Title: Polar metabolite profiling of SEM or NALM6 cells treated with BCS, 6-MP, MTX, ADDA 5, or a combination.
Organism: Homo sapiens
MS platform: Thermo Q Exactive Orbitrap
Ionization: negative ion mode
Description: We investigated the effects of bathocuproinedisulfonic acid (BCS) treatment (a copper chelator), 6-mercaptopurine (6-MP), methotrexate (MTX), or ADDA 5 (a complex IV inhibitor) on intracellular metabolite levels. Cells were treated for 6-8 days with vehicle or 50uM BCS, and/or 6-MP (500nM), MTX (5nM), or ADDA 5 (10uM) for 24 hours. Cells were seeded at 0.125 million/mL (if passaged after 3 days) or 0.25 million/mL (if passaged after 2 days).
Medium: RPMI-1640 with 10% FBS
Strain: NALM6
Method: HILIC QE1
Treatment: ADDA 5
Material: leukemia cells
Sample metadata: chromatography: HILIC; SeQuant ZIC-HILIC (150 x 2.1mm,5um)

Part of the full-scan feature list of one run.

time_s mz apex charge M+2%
329 191.020 4.9e7 - -
329 233.030 4.0e7 - -
329 391.034 2.9e7 1 3
329 111.009 2.0e7 1 -
329 555.021 1.9e7 - -
329 347.026 1.5e7 - -
329 89.025 1.4e7 1 -
329 190.036 1.2e7 1 -
329 269.039 1.2e7 1 -
329 537.010 1.1e7 1 2
329 390.037 7.7e6 - -
334 394.965 4.1e8 1 8
334 362.994 9.5e7 - -
334 275.014 8.1e7 1 4
334 173.009 7.2e7 - -
334 306.986 5.9e7 1 9
334 391.034 2.9e7 1 -
334 555.021 2.6e7 1 -
334 112.988 2.2e7 1 -
334 147.030 2.2e7 - -
334 99.009 2.0e7 - -
334 758.966 2.0e7 - -
334 537.010 1.5e7 1 -
334 269.039 1.2e7 1 4
334 145.014 1.2e7 - -
334 110.958 1.2e7 - -
334 364.990 9.3e6 - -
334 383.048 8.5e6 1 -
339 391.033 2.7e7 - -
339 555.021 2.5e7 1 5
339 233.030 2.3e7 - -
339 363.997 1.4e7 - -
339 537.010 1.4e7 1 -
339 726.995 1.1e7 1 -
341 147.030 1.7e7 - -
355 114.056 1.8e7 1 -
366 128.035 9.6e6 1 -
366 105.019 9.5e6 - -
366 159.011 7.9e6 - -
368 173.009 4.0e7 1 -
368 89.025 1.0e7 - -
368 101.025 8.5e6 - -
370 115.004 1.7e7 1 -
371 105.019 1.8e8 1 1
371 364.991 1.2e8 1 8
371 191.020 1.0e8 1 1
371 129.019 6.7e7 1 -
371 391.033 5.1e7 1 3
371 305.033 4.1e7 1 2
371 261.062 3.5e7 1 -
371 219.032 3.3e7 - -
371 383.048 2.8e7 1 4
371 189.021 1.9e7 - -
371 390.037 1.3e7 - -
371 275.997 9.3e6 1 7
371 304.036 9.2e6 - -
371 518.964 8.9e6 1 11
371 218.036 8.6e6 - -
378 364.991 4.2e7 - -
378 75.009 2.2e7 - -
378 274.001 8.3e6 1 70
379 261.062 4.5e7 1 2
379 257.982 3.1e7 1 8
379 171.030 1.2e7 1 -
382 394.966 1.2e8 1 8
382 391.034 5.2e7 1 3
382 130.015 5.1e7 1 1
382 305.033 4.9e7 1 2
382 219.032 2.9e7 1 2
382 383.048 1.7e7 1 -
382 390.037 1.3e7 - -
382 304.036 1.2e7 - -
384 306.986 2.0e7 1 8
384 190.036 5.1e7 1 1
384 153.997 3.5e7 - -
394 257.982 1.2e7 - -
397 394.966 1.1e8 1 9
397 306.986 1.8e7 1 8
397 261.062 7.8e6 - -
398 191.020 2.5e7 - -
398 129.019 2.4e7 - -
398 363.038 1.8e7 1 2
398 94.981 8.3e6 - -
402 88.004 1.8e7 - -
403 335.043 1.3e8 1 3
403 103.004 8.4e7 - -
403 337.059 5.6e7 1 2
403 334.047 3.5e7 - -
403 201.052 2.8e7 1 -
403 336.062 1.4e7 - -
403 339.074 8.8e6 1 2
408 147.030 1.4e7 1 -
408 133.014 8.9e6 1 6
410 135.030 7.1e8 1 1
410 163.025 4.8e8 1 -
410 165.040 2.5e8 1 -
410 103.004 1.5e8 1 -
410 257.982 2.8e7 - -
410 173.009 2.1e7 - -
411 307.048 1.7e8 1 2
411 335.043 1.4e8 1 3
411 279.053 1.1e8 - -
411 394.966 8.8e7 1 8
411 337.059 4.5e7 1 2
411 309.064 3.9e7 1 -
411 334.047 3.5e7 - -
411 365.993 2.7e7 - -
411 327.058 1.2e7 1 3
411 336.063 1.1e7 - -
411 308.067 9.5e6 - -
411 349.039 9.1e6 1 -
415 197.987 2.3e8 1 4
415 307.048 1.9e8 - -
415 335.043 1.4e8 - -
415 279.053 1.3e8 1 2
415 394.966 1.1e8 1 8
415 153.997 6.2e7 - -
415 365.993 6.1e7 1 3
415 337.059 4.6e7 - -
415 306.052 4.5e7 - -
415 309.064 3.9e7 - -
415 334.047 3.4e7 - -
415 278.057 3.2e7 - -
415 341.975 2.0e7 1 9
423 335.043 6.6e7 1 3
423 394.966 4.4e7 - -
423 279.053 2.3e7 - -
423 365.993 2.2e7 1 -
423 257.982 1.9e7 1 13
423 334.047 1.6e7 - -
423 129.019 1.2e7 1 -
423 306.986 8.5e6 - -
424 145.014 2.6e8 - -
424 341.975 2.3e7 1 8
424 309.047 1.4e7 1 3
429 335.043 7.3e7 1 10
429 334.047 1.7e7 - -
429 147.018 9.2e6 - -
429 351.038 7.6e6 1 -
431 341.975 3.0e7 1 9
431 191.020 2.9e7 - -
431 291.036 1.9e7 1 1
431 309.047 1.3e7 1 3
431 87.009 1.2e7 - -
435 291.036 3.1e7 1 1
435 341.975 2.0e7 1 9
435 337.042 9.7e6 1 4
435 309.047 7.7e6 1 -
442 291.036 4.5e7 1 2
442 129.019 2.7e7 - -
442 163.025 1.5e7 1 -
442 337.042 1.4e7 1 2
442 341.975 8.2e6 1 6
444 145.014 2.1e9 1 1
444 115.004 7.3e7 1 -
444 191.020 4.4e7 1 -
444 394.966 3.6e7 1 7
444 180.991 2.7e7 1 39
444 142.999 1.9e7 1 16
444 391.033 1.2e7 1 4
444 160.991 1.0e7 - -
444 345.028 1.0e7 1 4
444 161.009 9.2e6 - -
444 363.038 7.9e6 1 3
447 144.007 2.2e7 - -
450 291.036 1.9e7 1 3
452 394.966 2.9e7 1 9
452 142.999 2.1e7 - -
452 145.008 9.2e6 - -
452 145.020 8.5e6 - -
453 365.054 1.8e7 1 3
453 337.042 8.9e6 - -
458 291.036 1.3e7 1 2
458 337.042 7.8e6 1 3
460 145.014 7.7e8 - -
460 191.020 3.8e7 - -
460 129.019 3.0e7 - -
460 87.009 2.2e7 1 -
460 161.009 1.9e7 - -
460 147.030 9.3e6 1 -
460 96.970 9.2e6 - -
460 226.997 8.8e6 1 34
461 165.041 2.4e8 1 1
461 339.075 3.6e7 1 2
461 365.054 1.4e7 - -
461 153.997 1.4e7 - -
461 338.079 8.4e6 - -
461 175.025 7.8e6 - -
463 394.966 3.8e7 - -
468 394.966 7.6e7 1 8
468 153.997 3.1e7 - -
468 339.075 2.9e7 - -
468 129.019 2.6e7 - -
468 365.054 2.0e7 1 -
468 168.013 1.7e7 - -
468 87.009 1.5e7 - -
468 161.009 1.4e7 - -
468 306.986 1.3e7 1 8
468 265.057 1.2e7 1 2
468 226.997 1.2e7 1 32
